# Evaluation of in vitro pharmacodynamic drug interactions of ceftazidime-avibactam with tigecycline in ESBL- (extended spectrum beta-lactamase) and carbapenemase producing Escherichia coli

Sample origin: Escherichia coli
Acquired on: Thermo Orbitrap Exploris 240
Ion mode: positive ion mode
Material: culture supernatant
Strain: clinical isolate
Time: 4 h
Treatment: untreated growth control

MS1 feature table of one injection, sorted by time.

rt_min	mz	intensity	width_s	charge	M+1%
0.95	383.2132	7.1e5	9	-	-
0.95	165.1383	6.1e5	10	-	-
0.95	169.0969	5.7e5	22	-	-
0.95	570.3239	5.3e5	8	-	-
0.97	243.1336	4.6e6	5	1	10
0.97	376.1862	2.8e6	7	1	24
0.97	485.2599	2.6e6	4	-	-
0.97	584.3279	2.0e6	4	-	-
0.97	340.1862	1.8e6	6	-	-
0.97	120.0805	1.6e6	37	-	-
0.97	259.1649	1.4e6	12	-	-
0.97	213.1231	1.3e6	20	-	-
0.97	660.4725	1.1e6	13	1	29
0.97	360.1584	1.1e6	6	-	-
0.97	151.1227	1.0e6	14	-	-
0.97	196.1159	9.0e5	15	-	-
0.97	225.1232	9.0e5	14	-	-
0.97	243.1489	7.7e5	9	-	-
0.97	183.1125	7.1e5	21	-	-
0.97	675.4635	5.5e5	12	-	-
0.98	150.0581	2.9e6	59	-	-
0.98	471.2444	2.8e6	6	1	23
0.98	364.2201	1.7e6	10	1	25
0.98	261.1229	1.7e6	14	1	19
0.98	783.5401	1.6e6	6	-	-
0.98	449.2728	7.9e5	10	-	-
0.98	328.1863	7.6e5	8	-	-
0.98	414.2342	7.1e5	15	-	-
0.98	343.2353	7.0e5	4	-	-
0.98	585.4325	6.3e5	7	-	-
0.98	468.2447	6.2e5	6	-	-
0.98	397.2440	5.5e5	16	-	-
0.98	465.2467	5.5e5	7	-	-
0.98	178.0682	5.4e5	5	-	-
0.98	369.2128	5.1e5	7	-	-
0.98	441.2338	5.1e5	16	-	-
1.00	366.2358	5.9e6	11	1	22
1.00	227.1751	5.2e6	6	-	-
1.00	683.4688	4.6e6	5	1	31
1.00	588.4319	4.4e6	6	1	36
1.00	586.3799	3.5e6	6	1	30
1.00	382.2098	3.3e6	11	-	-
1.00	657.4535	3.0e6	13	1	38
1.00	376.2225	2.7e6	6	-	-
1.00	199.1802	2.5e6	6	-	-
1.00	709.4822	2.5e6	5	1	38
1.00	707.4662	1.5e6	6	1	36
1.00	412.2225	1.5e6	5	-	-
1.00	505.3013	1.3e6	6	-	-
1.00	185.1646	1.2e6	11	-	-
1.00	780.5211	1.2e6	5	1	71
1.00	183.1489	9.3e5	7	-	-
1.00	570.3485	8.2e5	14	-	-
1.00	201.1231	6.9e5	15	-	-
1.00	770.5374	6.8e5	6	-	-
1.00	586.3256	6.4e5	5	-	-
1.00	725.4565	6.3e5	5	-	-
1.00	245.1762	6.1e5	6	-	-
1.00	345.2509	6.1e5	6	-	-
1.00	302.2070	5.5e5	14	-	-
1.00	673.4847	5.5e5	9	-	-
1.00	620.3640	5.4e5	11	-	-
1.00	189.1020	5.2e5	10	-	-
1.00	719.4687	5.2e5	6	-	-
1.01	669.4532	6.0e6	6	1	41
1.01	510.3278	3.5e6	8	1	30
1.01	659.4693	3.5e6	12	-	-
1.01	289.1541	3.4e6	6	1	14
1.01	330.2382	2.4e6	7	1	16
1.01	181.0969	2.4e6	21	1	16
1.01	461.2728	2.1e6	14	1	30
1.01	374.2281	1.7e6	16	-	-
1.01	754.5057	1.5e6	8	1	37
1.01	693.4508	1.5e6	6	1	28
1.01	318.2018	1.4e6	15	-	-
1.01	572.4008	1.3e6	17	1	30
1.01	316.1286	1.2e6	6	1	25
1.01	766.5057	1.2e6	5	1	33
1.01	380.1940	1.1e6	14	-	-
1.01	489.2733	1.1e6	20	-	-
1.01	477.2466	1.1e6	12	1	28
1.01	445.3015	9.9e5	6	1	27
1.01	408.2488	9.1e5	6	-	-
1.01	622.4164	7.4e5	6	-	-
1.01	691.4351	7.4e5	6	-	-
1.01	337.2229	7.4e5	15	-	-
1.01	295.1106	6.0e5	5	-	-
1.01	679.4357	5.0e5	14	-	-
1.03	643.4376	3.6e6	9	1	39
1.03	655.4375	3.5e6	7	1	36
1.03	199.1075	3.4e6	25	-	-
1.03	332.2175	3.4e6	18	1	17
1.03	360.2124	2.4e6	13	1	17
1.03	350.2045	2.3e6	13	1	17
1.03	394.2331	2.3e6	13	1	30
1.03	366.1785	1.4e6	16	1	29
1.03	532.3097	1.4e6	10	1	28
1.03	681.4511	1.2e6	13	1	32
1.03	740.4901	9.1e5	6	1	31
1.03	378.2131	7.8e5	18	-	-
1.03	548.2834	7.3e5	12	-	-
1.03	246.1825	6.6e5	12	-	-
1.03	629.4222	6.6e5	7	-	-
1.03	169.1332	5.6e5	7	-	-
1.03	268.1289	5.4e5	10	-	-
1.04	326.2070	3.8e6	18	1	23
1.04	314.2070	3.8e6	18	1	16
1.04	242.1860	3.5e6	24	1	16
1.04	338.2045	2.6e6	14	1	18
1.04	199.1438	2.3e6	17	1	12
1.04	560.4008	2.2e6	9	1	36
1.04	120.0805	1.4e6	4	-	-
1.04	631.4377	1.0e6	7	1	34
1.04	171.1489	9.3e5	23	-	-
1.04	665.4196	7.3e5	7	1	46
1.04	653.4207	7.1e5	10	-	-
1.04	103.1228	6.8e5	38	-	-
1.06	90.0548	1.8e6	57	-	-
1.06	354.1784	1.6e6	17	1	18
1.07	263.1423	7.3e5	14	-	-
1.07	641.4221	6.8e5	10	-	-
1.09	336.1914	1.4e6	20	-	-
1.09	120.0805	1.4e6	10	1	12
1.10	544.3697	8.7e5	12	1	30
1.12	172.0966	5.7e5	40	-	-
1.15	104.0704	1.2e6	127	-	-
1.18	155.0813	1.5e6	20	1	10
1.30	594.3971	5.3e5	26	-	-
1.32	226.1548	6.7e5	32	-	-
1.33	235.1187	6.6e5	42	-	-
1.41	354.2383	9.3e5	5	1	16
1.41	347.2325	6.2e5	6	-	-
1.43	315.2274	1.0e6	5	-	-
1.43	144.9820	7.3e5	5	-	-
1.44	341.2068	6.4e5	5	-	-
1.44	333.2166	5.5e5	6	-	-
1.46	340.2227	5.3e6	5	1	18
1.46	370.2697	2.5e6	5	1	23
1.46	297.2169	2.0e6	5	1	15
1.46	380.2541	5.7e5	5	-	-
1.47	333.3341	1.7e6	31	1	17
1.47	283.2012	7.3e5	5	-	-
1.47	400.2803	6.2e5	5	-	-
1.49	301.2118	3.2e6	6	1	15
1.49	327.1911	1.3e6	5	1	15
1.49	252.1474	8.3e5	19	-	-
1.49	398.2281	5.7e5	6	-	-
1.52	154.0860	5.5e6	18	1	10
1.52	144.1017	4.1e6	5	-	-
1.52	356.2540	4.1e6	5	1	18
1.52	304.2995	3.4e6	30	1	23
1.52	325.1753	2.7e6	4	-	-
1.52	365.1855	2.0e6	4	-	-
1.52	195.1126	2.0e6	5	-	-
1.52	467.3222	1.6e6	4	1	25
1.52	112.1119	8.7e5	5	-	-
1.52	313.1543	6.5e5	4	-	-
1.52	386.2646	5.8e5	6	-	-
1.52	195.1490	5.0e5	5	-	-
1.53	368.2539	4.6e6	4	1	19
1.53	331.2012	4.4e6	4	1	20
1.53	287.1962	3.5e6	5	1	18
1.53	335.1962	7.7e5	6	-	-
1.53	239.1487	7.5e5	6	-	-
1.55	192.1017	6.5e6	4	-	-
1.55	191.1541	4.3e6	4	-	-
1.55	363.2274	2.4e6	4	1	16
1.55	202.0860	2.0e6	3	-	-
1.55	311.1597	1.9e6	3	-	-
1.55	453.3066	1.9e6	5	1	24
1.55	312.1914	1.8e6	5	1	12
1.55	294.1808	1.5e6	4	-	-
1.55	181.1333	1.3e6	5	-	-
1.55	359.1599	1.3e6	4	-	-
1.55	349.2117	1.3e6	5	-	-
1.55	372.2489	1.2e6	4	-	-
1.55	397.2116	1.1e6	4	1	30
1.55	339.1701	1.1e6	4	-	-
1.55	402.2383	9.4e5	4	-	-
1.55	338.2064	8.8e5	5	-	-
1.55	384.2489	7.7e5	5	-	-
1.55	195.1225	7.5e5	6	-	-
1.55	362.2067	5.0e5	4	-	-
1.55	383.1961	5.0e5	4	-	-
1.57	275.1423	6.9e6	5	1	13
1.57	213.1232	4.1e6	4	-	-
1.57	243.1701	3.2e6	4	-	-
1.57	323.1421	2.4e6	5	-	-
1.57	177.1384	2.0e6	3	-	-
1.57	273.1806	1.7e6	6	-	-
1.57	370.2332	1.2e6	4	-	-
1.57	239.1388	1.1e6	9	-	-
1.57	187.1228	9.0e5	4	-	-
1.57	288.2893	6.7e5	4	-	-
1.57	251.1752	6.7e5	3	-	-
1.57	167.0813	6.7e5	5	-	-
1.57	277.1543	5.5e5	4	-	-
1.57	167.1177	5.1e5	7	-	-
1.58	151.1228	6.4e6	5	1	9
1.58	230.2476	4.7e6	5	1	13
